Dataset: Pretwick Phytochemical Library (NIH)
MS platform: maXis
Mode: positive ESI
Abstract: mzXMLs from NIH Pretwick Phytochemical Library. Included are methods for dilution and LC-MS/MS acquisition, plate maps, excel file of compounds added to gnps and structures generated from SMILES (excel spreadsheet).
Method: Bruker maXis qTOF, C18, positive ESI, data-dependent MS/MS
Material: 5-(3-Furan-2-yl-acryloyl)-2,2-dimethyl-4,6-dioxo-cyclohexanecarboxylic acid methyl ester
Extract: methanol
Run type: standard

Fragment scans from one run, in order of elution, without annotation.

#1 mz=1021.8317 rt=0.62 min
strong (>30%): 943.981
medium (5-30%): 101.006 139.915 355.818 457.729 597.854 680.447 727.735 757.929 789.990 815.516 863.602 867.567 869.925 872.745 944.919 944.990 945.990

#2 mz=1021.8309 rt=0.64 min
strong (>30%): 101.003 594.797 861.749 943.992 944.987
medium (5-30%): 265.914 621.796 646.123 765.723 774.665 789.995 867.560 941.055 945.235 945.976 947.158 949.811

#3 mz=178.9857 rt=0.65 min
strong (>30%): 97.995 101.004
medium (5-30%): 100.865 136.094 151.016 152.947 168.960 171.033

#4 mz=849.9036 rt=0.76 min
strong (>30%): 570.482 808.009
medium (5-30%): 253.864 254.969 274.950 344.796 347.335 348.992 353.078 360.971 380.850 403.790 442.005 451.951 468.654 471.960 506.967 510.828 515.594 523.938 528.878 551.911 565.601 582.778 611.749 628.878 635.960 639.443 655.959 656.000 668.080 675.958 713.656 745.733 808.992 810.136

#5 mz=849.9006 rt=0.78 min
strong (>30%): 247.938 252.908 293.860 366.010 422.322 535.061 582.883 675.968 676.004 686.826 695.768 807.999 809.009
medium (5-30%): 362.978 371.962 503.858 545.836 552.908 563.964 573.719 616.088 630.277 636.563 638.764 694.005 696.005 696.855 809.117 810.057

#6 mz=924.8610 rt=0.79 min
strong (>30%): 922.008 923.009
medium (5-30%): 565.964 677.974 789.984
weak (<5%): 321.929 678.980

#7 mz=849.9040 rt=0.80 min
strong (>30%): 156.940 277.862 283.982 299.922 317.130 372.799 410.835 471.961 500.883 627.716 675.961 808.000 808.076 809.009 813.118
medium (5-30%): 259.973 285.769 334.654 396.735 411.957 429.955 462.865 523.951 524.129 534.748 540.803 552.725 552.927 563.993 572.756 609.801 676.988 680.758 695.962 802.552 806.769

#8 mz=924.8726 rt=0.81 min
strong (>30%): 922.009
medium (5-30%): 565.958 677.975 789.991 923.013
weak (<5%): 453.944

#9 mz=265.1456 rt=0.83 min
strong (>30%): 102.913 102.927 105.033 132.085 132.994 137.970 150.130 152.138 184.970 186.122 192.997 216.943 219.153 221.099 221.167 234.939 238.980 247.187 248.123 263.169

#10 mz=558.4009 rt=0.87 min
strong (>30%): 136.974 147.992 154.992 238.961 250.212 335.149 342.232 354.936 357.373 374.920 378.973 386.472 408.141 424.472 430.772 430.838 452.498 478.468 480.468
medium (5-30%): 433.926 474.983

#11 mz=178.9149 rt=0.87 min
strong (>30%): 100.076 101.002 101.950 103.998 108.996 170.965
medium (5-30%): 121.067

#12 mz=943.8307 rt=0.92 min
strong (>30%): 183.946 341.040 350.007 480.468 507.500 610.789 619.744 717.889 772.954 787.999 793.366 862.982 902.005
medium (5-30%): 153.884 677.966 719.687 924.002

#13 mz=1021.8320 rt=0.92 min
strong (>30%): 107.968 528.495 943.979
medium (5-30%): 101.005 375.841 411.081 414.724 513.111 533.773 643.894 661.701 677.925 711.701 742.822 793.657 818.655 834.705 922.629 927.514 944.092 944.985 945.578 945.982

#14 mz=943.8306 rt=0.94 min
strong (>30%): 398.822 436.836 489.479 510.549 581.064 612.709 665.806 670.721 674.789 731.056 915.330
medium (5-30%): 504.372 645.415 892.735

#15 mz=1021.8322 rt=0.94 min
strong (>30%): 944.001
medium (5-30%): 102.008 349.021 441.880 460.825 486.797 562.892 564.773 657.985 755.224 775.679 806.238 897.839 901.982 904.973 922.007 928.109 933.482 933.652 941.678 941.826 943.884 944.136 944.343 945.007 946.099 946.568 950.064 950.628 968.692 1006.983

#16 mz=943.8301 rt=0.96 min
strong (>30%): 372.976 457.779 480.507 512.908 514.749 563.780 578.840 587.795 638.809 641.795 655.903 922.013
medium (5-30%): 303.790 328.068 338.246 630.736

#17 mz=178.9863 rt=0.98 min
strong (>30%): 97.965 101.004 102.004 158.959

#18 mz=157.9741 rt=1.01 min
strong (>30%): 97.955 97.986 106.965 106.998 115.058 115.969 116.976 130.061
medium (5-30%): 107.021

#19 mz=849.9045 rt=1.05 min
strong (>30%): 155.977 157.010 165.944 185.995 195.098 227.922 232.927 272.159 308.905 324.947 411.937 431.944 502.698 543.969 560.798 562.794 563.956 613.769 624.744 633.259 674.004 675.978 808.007 809.027
medium (5-30%): 285.975 362.937 443.140 446.784 554.843 568.839 573.753 644.688 655.982 807.935 809.990 810.988

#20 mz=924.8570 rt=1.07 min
strong (>30%): 922.008 923.012
medium (5-30%): 565.964 677.979 789.993
weak (<5%): 321.927 566.953

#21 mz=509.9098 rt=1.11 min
strong (>30%): 112.988 265.133 342.892
medium (5-30%): 200.216 231.145 250.121

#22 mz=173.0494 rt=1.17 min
strong (>30%): 106.997 138.951 138.970
medium (5-30%): 139.963 160.098
weak (<5%): 135.972

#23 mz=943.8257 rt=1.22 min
strong (>30%): 107.970 249.065 343.981 346.173 594.115 626.781 651.717 682.032 698.918 710.870 712.670 721.591 730.380 757.991 786.712 853.459 940.954
medium (5-30%): 275.297 640.799 898.509 941.046

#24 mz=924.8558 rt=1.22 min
strong (>30%): 922.011
medium (5-30%): 677.985 789.993 790.994 923.008
weak (<5%): 565.968

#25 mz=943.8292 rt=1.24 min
strong (>30%): 135.006 481.473 498.495 529.823 619.780 629.899 647.851 675.727 724.866 732.156 758.632 934.013
medium (5-30%): 591.948

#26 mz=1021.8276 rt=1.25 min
strong (>30%): 537.491 943.993 944.978
medium (5-30%): 107.964 356.911 422.298 539.958 568.099 652.129 675.033 684.149 724.154 793.659 912.925 922.028 924.446 944.095 944.853 945.045 945.985 946.034 947.822

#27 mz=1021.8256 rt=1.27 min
strong (>30%): 101.006 217.081 311.995 455.952 528.500 715.882 943.982
medium (5-30%): 530.487 573.873 651.682 652.063 670.718 672.704 775.731 778.716 779.666 841.345 925.022 929.895 936.028 936.954 944.992 945.887 945.991 953.935 955.361 955.509
weak (<5%): 365.155

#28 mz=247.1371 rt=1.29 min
strong (>30%): 112.074 112.108 120.086 122.088 124.075 132.083 134.096 135.108 148.113 149.093 150.121 157.006 162.129 163.121 175.097 177.112 190.125 204.138
medium (5-30%): 189.165

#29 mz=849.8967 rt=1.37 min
strong (>30%): 135.001 299.944 319.923 421.845 451.971 543.953 553.177 675.997 807.998 809.012 809.976
medium (5-30%): 378.967 404.952 411.935 450.800 478.727 496.835 504.808 515.953 533.821 597.706 644.797 657.079 666.751 693.988 790.004 808.815 816.764
weak (<5%): 312.237 320.190 664.733 713.277

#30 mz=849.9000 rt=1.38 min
strong (>30%): 175.994 251.058 367.842 369.971 385.840 472.945 516.817 543.823 563.967 568.784 596.087 658.733 675.971 748.734 784.749 807.996 808.085 809.970
medium (5-30%): 454.874 471.963 512.758 563.523 584.959 646.825 655.091 655.978 663.210 809.075

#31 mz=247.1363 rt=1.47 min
strong (>30%): 112.075 133.098 148.072 148.112 162.129 176.101 176.136
medium (5-30%): 95.087 98.058 98.097 105.081 110.935 115.845 119.081 120.082 120.901 122.101 132.082 136.114 145.096 146.093 146.960 149.119 150.129 153.892 156.085 156.906 162.931 162.972 190.122 204.085 204.136 225.074 225.116 245.158 245.211

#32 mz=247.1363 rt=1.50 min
strong (>30%): 112.076 148.114
medium (5-30%): 100.932 106.076 113.080 115.127 119.076 120.080 122.096 128.054 131.088 133.089 133.107 134.097 136.117 142.957 147.949 149.108 149.125 150.094 153.145 160.113 161.097 162.123 164.099 168.914 171.070 176.110 187.132 188.157 190.124 203.128 204.139 205.146 214.912 218.159

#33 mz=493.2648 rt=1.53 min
strong (>30%): 112.076 164.995 215.984 247.179 248.178 371.941 466.681
medium (5-30%): 151.958 192.042 193.111 209.010 232.983 249.191 257.829 295.186 296.892 313.199 398.852 413.277

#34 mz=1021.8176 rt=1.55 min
strong (>30%): 101.002 171.065 395.477 728.672 841.699 943.978 944.977 945.657 946.000
medium (5-30%): 181.024 239.116 736.672 777.724 787.601 883.991 937.504 945.957 976.921
weak (<5%): 760.952 961.148

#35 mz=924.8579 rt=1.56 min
strong (>30%): 922.008 923.010
medium (5-30%): 321.929 677.972 789.992
weak (<5%): 565.961

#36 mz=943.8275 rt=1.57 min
strong (>30%): 156.946 168.974 451.497 477.835 507.508 508.791 684.630 685.541 690.035 712.964 733.774 754.846 789.988 827.343 882.021
medium (5-30%): 661.070 915.323

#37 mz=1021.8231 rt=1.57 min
strong (>30%): 943.985
medium (5-30%): 250.172 476.783 578.044 648.968 692.385 711.052 746.454 767.882 775.539 801.001 928.447 928.841 933.505 943.553 944.079 944.972 945.516 945.981 947.096 949.645 981.829
weak (<5%): 616.902

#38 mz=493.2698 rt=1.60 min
strong (>30%): 112.073 247.180 248.184
medium (5-30%): 198.233 203.937 254.910 331.209 352.916

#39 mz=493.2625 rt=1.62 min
strong (>30%): 247.182 248.185
medium (5-30%): 112.079 113.075 132.097 137.112 150.131 162.124 176.105 196.813 200.986 202.210 204.142 219.154 247.260 247.871 249.075 249.189 280.907 289.044 297.925 304.894 324.231 368.896 479.124

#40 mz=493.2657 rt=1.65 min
strong (>30%): 112.075 190.122 247.179
medium (5-30%): 101.006 104.879 120.136 167.013 169.095 193.828 204.136 244.928 248.190 269.148 296.069 301.346 342.230 425.779
weak (<5%): 250.242
